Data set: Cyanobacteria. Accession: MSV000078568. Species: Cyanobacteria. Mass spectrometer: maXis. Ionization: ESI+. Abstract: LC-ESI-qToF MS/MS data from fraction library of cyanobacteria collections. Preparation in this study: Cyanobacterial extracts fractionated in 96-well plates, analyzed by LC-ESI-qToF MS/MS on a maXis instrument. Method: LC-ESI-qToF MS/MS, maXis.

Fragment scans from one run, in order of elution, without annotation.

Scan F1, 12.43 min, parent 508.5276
165.0535,42.3% / 172.1527,42.3% / 250.2754,46.1% / 251.2809,50.0% / 257.3211,38.5% /
266.0252,66.4% / 329.2841,45.2% / 341.3515,44.2% / 371.2523,48.1% / 376.0374,53.8% /
391.4379,45.2% / 391.9421,43.3% / 414.0847,48.1% / 417.8397,61.5% / 421.3133,41.3% /
431.0350,45.2% / 443.3326,51.9% / 443.8860,39.4% / 475.4126,38.5% / 486.9345,41.3% /
505.3817,52.9% / 505.5478,40.4% / 506.6755,100.0% / 506.9355,52.9%

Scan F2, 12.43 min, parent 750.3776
122.1236,2.1% / 195.1750,2.1% / 227.0056,2.5% / 235.1877,2.6% / 244.2942,2.6% /
250.1747,2.5% / 325.1938,2.5% / 343.0378,2.2% / 363.0146,2.5% / 408.0556,2.6% /
448.0285,2.5% / 497.0444,2.3% / 528.0388,2.7% / 539.3825,2.2% / 549.4370,2.8% /
567.0224,2.5% / 583.4364,2.4% / 631.5867,2.1% / 641.2945,3.5% / 654.4834,3.4% /
679.6499,3.9% / 693.5184,13.7% / 695.5251,5.2% / 708.5489,3.3% / 709.5510,100.0% /
709.9097,2.1% / 710.5544,51.9% / 711.5534,48.4% / 712.5546,20.2% / 712.6281,2.1% /
713.5549,3.3% / 747.0272,12.9% / 747.8054,4.4% / 747.8901,7.2% / 748.0256,8.7% /
748.0751,3.1%

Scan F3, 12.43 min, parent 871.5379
136.1419,7.2% / 159.0006,12.4% / 227.0036,21.3% / 243.9970,7.1% / 303.2341,6.4% /
307.2575,6.0% / 347.1976,6.4% / 363.0091,10.9% / 405.2260,6.1% / 408.2446,6.0% /
417.8925,8.1% / 431.0157,7.0% / 453.3673,6.7% / 523.7755,6.4% / 533.3850,17.5% /
534.3931,6.0% / 535.3961,9.1% / 535.5203,6.0% / 543.7969,6.5% / 567.0195,14.1% /
575.3970,6.0% / 592.4047,18.1% / 593.4180,100.0% / 594.4183,24.3% / 594.5272,6.7% /
595.4236,10.6% / 595.4885,6.5% / 602.6498,6.1% / 633.5306,6.4% / 640.6495,7.2% /
703.0383,6.1% / 773.9005,6.4% / 830.4704,6.7% / 855.0836,7.4% / 867.6930,6.8% /
869.9580,9.1%

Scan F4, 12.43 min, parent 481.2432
103.0424,37.6% / 161.1693,39.3% / 187.1698,56.4% / 209.0959,42.7% / 217.1532,31.6% /
226.9972,43.6% / 227.1742,43.6% / 228.2825,29.9% / 230.9820,43.6% / 283.1863,35.1% /
296.1943,33.3% / 315.2367,38.5% / 343.2221,31.6% / 375.2697,30.8% / 395.2354,31.6% /
407.3001,32.5% / 409.2466,30.8% / 411.0882,23.1% / 413.3559,31.6% / 413.4313,100.0% /
439.4019,31.6% / 441.4045,78.6% / 442.4026,58.1% / 478.5729,29.9% / 478.6634,34.2% /
478.7122,32.5% / 479.4093,34.2% / 479.5209,33.3% / 479.6566,38.5%

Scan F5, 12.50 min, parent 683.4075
122.1073,37.0% / 128.9499,43.7% / 132.0875,34.5% / 150.1257,34.5% / 153.0885,37.8% /
173.0785,49.6% / 173.1570,42.8% / 200.0992,45.4% / 226.9521,100.0% / 228.9645,49.6% /
242.9119,38.7% / 271.0106,41.2% / 311.2905,47.1% / 331.2841,33.6% / 362.9259,37.8% /
367.8332,39.5% / 373.2040,33.6% / 374.2736,36.1% / 381.1397,39.5% / 417.9786,41.2% /
430.9160,38.7% / 457.8494,36.1% / 475.3453,34.5% / 494.5757,38.7% / 543.3359,36.1% /
557.2997,43.7% / 579.9260,37.8% / 589.9134,37.0% / 599.4645,34.5% / 599.8788,36.1% /
613.3422,55.5% / 643.3653,55.5% / 643.4040,53.8% / 681.4160,63.0% / 681.4566,64.7% /
681.5601,100.0%

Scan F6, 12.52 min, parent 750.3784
226.9415,2.1% / 653.2899,1.2% / 693.3262,2.9% / 694.3206,1.1% / 709.3535,100.0% /
710.3550,43.3% / 711.3521,36.4% / 712.3547,18.4% / 713.3584,3.4% / 746.8160,1.3% /
747.8187,1.8% / 750.3759,2.7%

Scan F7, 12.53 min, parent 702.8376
90.9902,7.3% / 158.9571,33.5% / 183.0643,4.9% / 209.0259,4.6% / 226.9427,100.0% /
227.9420,7.8% / 263.1947,5.0% / 281.1617,5.2% / 294.9291,8.6% / 314.2966,5.0% /
343.2074,4.7% / 345.1579,5.2% / 361.1212,4.7% / 362.9119,12.7% / 363.9279,9.7% /
366.2257,5.0% / 389.1663,4.9% / 430.8968,93.6% / 432.9123,5.9% / 436.9548,5.9% /
445.3565,5.2% / 498.6505,5.3% / 498.8784,20.4% / 500.9001,5.7% / 549.4747,4.9% /
566.8730,31.8% / 567.9162,5.6% / 567.9897,4.8% / 634.8451,9.1% / 662.0801,5.4% /
686.5178,5.1% / 699.2894,5.8% / 699.4105,7.0% / 699.4766,7.4% / 699.7291,5.1% /
700.4916,5.0%

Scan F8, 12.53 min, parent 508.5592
90.9675,3.6% / 184.8837,5.0% / 195.0593,4.0% / 211.1114,4.6% / 212.2319,4.0% /
216.9200,4.4% / 236.2402,3.9% / 240.2653,5.3% / 247.1926,3.6% / 256.2534,8.2% /
265.9559,4.6% / 270.9644,4.0% / 284.2817,6.3% / 285.1703,4.1% / 289.7829,6.0% /
294.9313,3.7% / 301.1257,4.1% / 301.9759,4.5% / 303.1909,3.7% / 307.1856,4.0% /
312.3134,4.1% / 371.1483,6.2% / 381.1770,4.0% / 384.2235,3.8% / 427.1634,3.9% /
433.2270,4.9% / 438.2079,4.3% / 438.2454,4.3% / 441.2785,9.9% / 442.2852,4.5% /
453.7704,3.9% / 461.7625,3.9% / 471.3571,3.7% / 490.5266,4.6% / 503.4483,4.0% /
508.5599,100.0%
